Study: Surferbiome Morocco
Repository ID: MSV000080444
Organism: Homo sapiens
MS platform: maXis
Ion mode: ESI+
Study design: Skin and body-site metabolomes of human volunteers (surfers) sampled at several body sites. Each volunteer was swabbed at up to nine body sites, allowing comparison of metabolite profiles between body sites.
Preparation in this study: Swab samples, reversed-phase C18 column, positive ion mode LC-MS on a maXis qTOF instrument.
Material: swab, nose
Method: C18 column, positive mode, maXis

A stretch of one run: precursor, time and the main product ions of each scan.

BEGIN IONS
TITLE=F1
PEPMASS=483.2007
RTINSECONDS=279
86.099 7
110.076 7
161.148 6
191.146 8
215.152 7
227.090 8
227.135 8
241.158 7
261.055 8
261.112 100
261.153 14
262.116 10
363.292 7
365.165 6
381.176 7
445.326 7
449.257 7
481.232 10
END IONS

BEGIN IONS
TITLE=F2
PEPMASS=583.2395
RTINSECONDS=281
89.060 13
102.075 14
121.103 17
131.092 21
133.093 13
201.130 21
232.123 12
279.156 17
320.204 13
343.147 19
347.191 13
365.138 21
371.674 13
463.194 13
523.208 31
581.262 13
581.314 17
583.240 100
END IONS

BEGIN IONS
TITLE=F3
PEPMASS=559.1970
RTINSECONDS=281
125.097 9
137.102 9
201.130 6
261.149 7
283.158 6
303.153 6
335.224 6
337.107 100
338.109 25
339.180 8
388.204 6
441.218 7
487.335 7
523.362 7
539.332 8
557.247 8
557.308 8
557.372 6
END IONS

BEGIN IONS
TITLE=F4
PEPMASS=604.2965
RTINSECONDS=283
143.086 26
167.075 37
167.107 25
169.101 34
171.098 22
185.133 42
193.109 26
227.142 75
228.148 23
245.141 38
261.109 28
287.170 75
288.166 30
347.191 23
365.138 39
527.249 100
528.251 87
529.258 23
END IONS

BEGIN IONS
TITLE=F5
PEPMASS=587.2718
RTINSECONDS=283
117.070 16
143.105 17
169.101 16
183.122 23
184.132 18
185.136 18
187.109 17
227.145 100
228.148 20
261.119 17
287.165 34
347.192 22
365.140 32
366.150 22
527.248 40
528.247 15
571.305 17
584.360 16
END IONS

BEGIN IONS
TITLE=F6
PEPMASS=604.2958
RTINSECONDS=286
157.101 21
161.100 21
171.105 20
183.118 20
185.136 54
227.144 83
243.139 17
245.144 17
287.165 50
291.115 29
305.185 27
347.193 19
365.137 32
467.233 39
527.246 100
587.345 17
602.384 22
604.289 22
END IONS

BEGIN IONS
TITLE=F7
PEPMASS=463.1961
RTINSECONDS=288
105.069 7
112.087 9
149.026 8
149.063 19
171.118 8
193.088 19
223.117 8
243.048 7
249.115 10
347.107 20
362.275 13
445.299 10
452.194 8
461.215 9
461.230 8
461.240 13
461.267 9
463.196 100
END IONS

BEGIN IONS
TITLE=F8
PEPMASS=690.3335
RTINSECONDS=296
81.036 21
131.090 18
169.104 22
183.115 19
195.116 25
247.139 19
253.160 87
254.165 24
313.181 33
314.187 28
347.190 21
365.140 22
373.206 20
553.262 47
613.290 100
614.288 31
635.265 44
690.335 31
END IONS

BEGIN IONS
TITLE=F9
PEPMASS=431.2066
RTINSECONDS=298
89.064 10
95.085 14
99.082 11
107.083 11
112.047 10
118.085 18
118.111 10
132.107 14
133.066 100
172.084 12
193.130 11
233.080 15
297.135 56
297.806 12
298.140 16
413.255 12
429.222 13
429.280 33
END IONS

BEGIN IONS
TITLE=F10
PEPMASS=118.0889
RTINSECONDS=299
104.902 16
118.087 100
END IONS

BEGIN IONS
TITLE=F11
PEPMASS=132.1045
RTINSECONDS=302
86.098 29
87.087 11
88.106 9
97.014 9
97.065 9
132.103 100
END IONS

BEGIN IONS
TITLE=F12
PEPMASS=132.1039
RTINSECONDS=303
75.922 10
79.056 8
86.100 45
87.102 32
95.043 4
121.022 4
132.106 100
END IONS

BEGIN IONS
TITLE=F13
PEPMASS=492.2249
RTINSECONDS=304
105.035 15
117.095 46
126.101 11
139.050 12
149.061 100
155.109 17
163.077 15
193.088 39
234.157 11
259.174 11
302.186 11
307.179 11
341.108 26
389.692 11
399.149 12
419.291 14
431.707 11
490.310 11
END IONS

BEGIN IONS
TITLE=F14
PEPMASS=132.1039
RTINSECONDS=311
86.101 90
87.102 13
88.970 15
98.023 16
115.079 14
117.057 21
130.156 15
132.105 100
END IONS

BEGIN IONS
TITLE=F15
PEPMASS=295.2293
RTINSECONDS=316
95.086 34
97.105 20
99.083 17
105.071 28
109.103 24
119.086 19
121.102 31
125.099 31
127.114 19
135.119 23
139.114 22
143.111 19
189.115 29
261.224 31
277.219 100
278.225 27
279.234 86
295.226 61
END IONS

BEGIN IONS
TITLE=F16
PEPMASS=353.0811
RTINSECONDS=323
97.108 14
121.098 13
128.080 12
149.058 12
149.095 12
152.081 11
163.076 11
205.162 12
235.134 12
261.239 11
282.022 11
292.251 12
293.219 12
296.125 11
333.241 12
339.228 14
351.215 17
353.082 100
END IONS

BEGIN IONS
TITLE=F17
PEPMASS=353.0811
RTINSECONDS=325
95.091 12
124.131 11
125.916 12
133.102 26
161.138 14
180.108 14
183.143 12
188.157 13
214.174 12
247.200 12
262.239 14
267.204 20
279.238 11
291.274 11
306.138 16
334.236 12
335.256 11
353.080 100
END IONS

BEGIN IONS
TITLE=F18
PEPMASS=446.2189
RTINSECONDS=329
85.045 5
86.100 10
93.072 4
105.893 5
130.077 4
130.161 8
131.166 6
132.104 100
133.108 17
145.096 4
149.062 15
161.135 6
221.133 4
223.138 4
267.230 4
313.195 4
413.322 5
444.347 6
END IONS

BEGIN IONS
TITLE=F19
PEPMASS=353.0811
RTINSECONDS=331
87.042 6
95.091 10
99.084 10
124.074 6
125.100 6
163.076 6
217.201 6
250.105 6
259.199 5
263.238 6
265.102 6
279.233 8
334.235 8
337.239 11
350.683 6
351.175 5
351.223 12
353.081 100
END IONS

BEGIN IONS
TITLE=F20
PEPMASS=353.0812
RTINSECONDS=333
101.063 9
125.096 9
162.812 9
171.012 8
177.127 10
187.145 10
208.060 8
213.168 9
223.103 10
261.225 9
262.230 15
291.230 10
317.220 9
320.226 8
338.280 9
351.218 14
351.261 13
353.082 100
END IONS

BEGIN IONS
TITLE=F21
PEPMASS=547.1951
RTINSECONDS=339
99.045 7
142.090 5
192.153 5
213.044 6
221.140 5
233.081 11
269.137 6
313.151 5
314.666 4
337.108 100
338.111 18
371.247 5
390.320 4
392.219 4
392.729 4
467.329 5
494.254 4
545.358 9
END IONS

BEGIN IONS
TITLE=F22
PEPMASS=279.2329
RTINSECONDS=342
82.078 30
95.086 74
97.111 26
105.070 37
123.116 69
127.112 29
141.130 50
149.024 59
168.061 31
171.108 28
179.085 30
193.096 50
218.114 30
221.236 27
233.133 79
261.227 38
277.217 30
279.230 100
END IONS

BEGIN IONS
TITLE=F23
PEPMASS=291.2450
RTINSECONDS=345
81.074 8
87.057 8
95.085 13
98.098 9
121.107 11
123.119 17
141.107 16
149.133 17
151.114 20
153.135 8
155.121 9
160.087 9
175.143 9
190.114 8
231.214 16
238.179 10
248.237 10
291.245 100
END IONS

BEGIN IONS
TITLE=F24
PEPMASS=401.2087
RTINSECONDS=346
105.038 15
145.101 14
150.063 14
152.084 14
163.074 18
169.106 14
195.038 15
205.060 14
233.108 14
262.257 14
281.105 17
289.088 13
291.328 19
351.283 15
352.178 13
383.166 15
399.077 13
401.208 100
END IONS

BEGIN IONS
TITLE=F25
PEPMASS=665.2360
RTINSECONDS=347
95.054 5
118.090 4
166.129 5
240.132 5
243.144 6
254.142 5
337.107 61
337.155 5
338.109 11
339.119 6
351.123 100
351.172 7
352.127 17
353.080 31
353.127 6
354.081 6
424.259 5
663.432 9
END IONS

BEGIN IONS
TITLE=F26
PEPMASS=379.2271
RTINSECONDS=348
123.117 14
150.063 17
151.073 20
169.148 12
171.993 13
175.017 100
177.019 12
184.091 12
193.027 19
195.133 13
198.111 13
199.132 18
209.047 12
249.089 31
305.160 21
323.164 20
324.163 14
379.228 72
END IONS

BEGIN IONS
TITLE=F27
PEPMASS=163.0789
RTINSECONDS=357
76.946 1
80.084 1
81.035 1
83.070 1
89.102 1
91.055 1
95.052 1
96.072 1
101.918 1
104.983 1
105.036 46
106.038 4
135.048 1
135.070 1
144.847 1
145.072 1
149.973 1
163.078 100
END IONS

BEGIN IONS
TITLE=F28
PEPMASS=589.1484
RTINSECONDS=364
163.079 38
171.103 41
177.126 34
227.131 33
242.285 47
243.288 100
245.135 26
264.103 26
310.151 26
317.206 26
328.294 29
408.747 27
418.240 39
569.325 26
586.409 29
587.314 36
587.345 40
589.149 74
END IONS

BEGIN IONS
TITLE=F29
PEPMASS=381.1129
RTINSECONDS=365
105.073 5
125.099 5
135.126 5
147.122 6
175.149 5
179.123 5
193.124 5
199.146 6
217.122 7
219.107 5
252.236 5
257.194 5
271.157 5
274.256 6
297.217 5
363.303 5
364.289 5
381.111 100
END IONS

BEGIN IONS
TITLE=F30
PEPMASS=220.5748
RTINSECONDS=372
81.080 15
91.056 15
98.109 19
105.036 100
160.992 55
163.076 59
164.079 17
177.167 18
179.004 26
182.977 17
190.854 27
197.017 28
198.014 15
209.066 32
210.066 23
215.028 68
218.076 37
219.036 16
END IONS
